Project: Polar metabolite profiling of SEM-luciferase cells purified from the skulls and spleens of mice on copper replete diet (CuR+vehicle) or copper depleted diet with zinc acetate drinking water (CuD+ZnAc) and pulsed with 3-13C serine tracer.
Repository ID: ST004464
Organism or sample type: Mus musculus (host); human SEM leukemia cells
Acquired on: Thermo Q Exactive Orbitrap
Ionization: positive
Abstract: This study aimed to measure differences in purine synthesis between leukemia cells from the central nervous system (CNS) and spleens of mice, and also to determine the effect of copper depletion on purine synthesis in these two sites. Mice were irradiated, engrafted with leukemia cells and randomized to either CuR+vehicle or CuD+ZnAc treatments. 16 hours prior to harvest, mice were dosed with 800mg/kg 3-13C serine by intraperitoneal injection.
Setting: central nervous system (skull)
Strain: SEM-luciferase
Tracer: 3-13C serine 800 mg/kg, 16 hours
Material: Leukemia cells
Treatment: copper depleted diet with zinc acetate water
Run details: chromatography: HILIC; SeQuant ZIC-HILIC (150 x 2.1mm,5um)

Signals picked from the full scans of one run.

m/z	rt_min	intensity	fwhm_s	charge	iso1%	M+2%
217.101	2.38	4.1e5	8	-	-	-
300.278	2.38	3.9e5	32	-	-	-
627.500	2.38	3.8e5	8	-	-	-
842.606	2.38	3.5e5	17	-	-	-
570.423	2.38	3.4e5	75	-	-	-
238.058	2.38	3.2e5	7	-	-	-
152.070	2.38	3.2e5	29	-	-	-
902.366	2.38	2.8e5	16	-	-	-
788.512	2.38	2.7e5	9	-	-	-
297.123	2.38	2.6e5	7	-	-	-
424.340	2.38	2.4e5	16	-	-	-
140.126	2.38	2.3e5	16	-	-	-
240.176	2.40	1.5e6	11	-	-	-
87.623	2.40	5.6e5	21	-	-	-
274.193	2.40	5.0e5	18	-	-	-
174.148	2.40	4.9e5	16	-	-	-
177.111	2.40	3.6e5	10	-	-	-
814.658	2.40	2.6e5	11	-	-	-
514.898	2.42	4.2e5	24	-	-	-
798.507	2.42	4.1e5	32	-	-	-
752.485	2.42	3.9e5	32	-	-	-
845.627	2.42	3.0e5	21	-	-	-
216.156	2.42	2.5e5	7	-	-	-
602.339	2.42	2.2e5	10	-	-	-
227.172	2.44	3.2e5	22	-	-	-
484.919	2.44	2.6e5	11	-	-	-
246.237	2.46	1.3e6	20	-	-	-
380.318	2.46	3.0e5	25	-	-	-
469.948	2.46	2.5e5	8	-	-	-
475.045	2.48	6.8e5	17	-	-	-
445.357	2.48	4.9e5	64	-	-	-
104.070	2.48	4.7e5	33	-	-	-
797.556	2.48	3.6e5	30	-	-	-
124.075	2.48	3.5e5	11	-	-	-
864.617	2.48	3.0e5	42	-	-	-
272.178	2.48	2.2e5	23	-	-	-
167.081	2.50	6.5e5	16	-	-	-
725.525	2.50	3.6e5	25	-	-	-
72.080	2.50	2.1e5	14	-	-	-
237.101	2.51	6.2e5	18	-	-	-
824.524	2.51	3.9e5	22	-	-	-
176.139	2.51	3.7e5	15	-	-	-
144.065	2.51	3.5e5	33	-	-	-
184.180	2.51	3.3e5	52	-	-	-
472.310	2.51	3.0e5	23	-	-	-
824.620	2.51	3.0e5	9	-	-	-
577.380	2.51	2.6e5	8	-	-	-
719.508	2.51	2.5e5	11	-	-	-
546.319	2.51	2.3e5	11	-	-	-
316.198	2.51	2.1e5	8	-	-	-
284.924	2.53	8.1e5	30	-	-	-
89.059	2.53	4.1e5	24	-	-	-
818.572	2.53	3.6e5	33	-	-	-
270.147	2.53	3.4e5	22	-	-	-
352.289	2.53	3.0e5	6	-	-	-
324.203	2.53	2.8e5	24	-	-	-
172.096	2.53	2.6e5	10	-	-	-
168.122	2.55	1.2e6	11	-	-	-
170.117	2.55	7.2e5	24	-	-	-
844.623	2.55	6.3e5	72	-	-	-
196.154	2.55	5.8e5	8	-	-	-
253.122	2.55	5.7e5	24	-	-	-
173.078	2.55	3.8e5	11	-	-	-
432.362	2.55	3.5e5	48	-	-	-
298.174	2.55	3.4e5	25	-	-	-
188.127	2.55	3.3e5	24	-	-	-
192.137	2.55	2.9e5	14	-	-	-
182.164	2.55	2.9e5	37	-	-	-
811.636	2.55	2.8e5	5	-	-	-
693.376	2.55	2.6e5	11	-	-	-
247.221	2.55	2.2e5	7	-	-	-
81.505	2.55	2.0e5	8	-	-	-
400.283	2.57	3.3e5	57	-	-	-
313.131	2.57	3.1e5	88	-	-	-
298.085	2.59	1.4e6	18	1	15	-
103.086	2.59	6.9e5	9	-	-	-
87.091	2.59	6.1e5	6	-	-	-
428.359	2.59	3.9e5	45	-	-	-
192.068	2.59	3.5e5	16	-	-	-
156.149	2.59	2.6e5	14	-	-	-
461.180	2.59	2.3e5	8	-	-	-
116.107	2.59	1.8e5	8	-	-	-
175.147	2.61	3.0e5	15	-	-	-
330.250	2.61	2.5e5	14	-	-	-
234.144	2.61	1.9e5	14	-	-	-
117.102	2.61	1.9e5	8	-	-	-
523.325	2.61	1.9e5	9	-	-	-
218.208	2.63	5.0e5	21	-	-	-
290.114	2.63	2.4e5	21	-	-	-
126.102	2.65	6.8e5	6	-	-	-
504.857	2.65	5.1e5	15	-	-	-
821.593	2.65	2.6e5	21	-	-	-
242.207	2.65	2.3e5	8	-	-	-
324.276	2.65	2.1e5	8	-	-	-
100.075	2.67	3.7e5	23	-	-	-
370.312	2.67	2.9e5	25	-	-	-
370.276	2.67	2.4e5	11	-	-	-
112.075	2.67	2.4e5	10	-	-	-
180.174	2.67	2.4e5	6	-	-	-
247.167	2.69	8.6e5	17	-	-	-
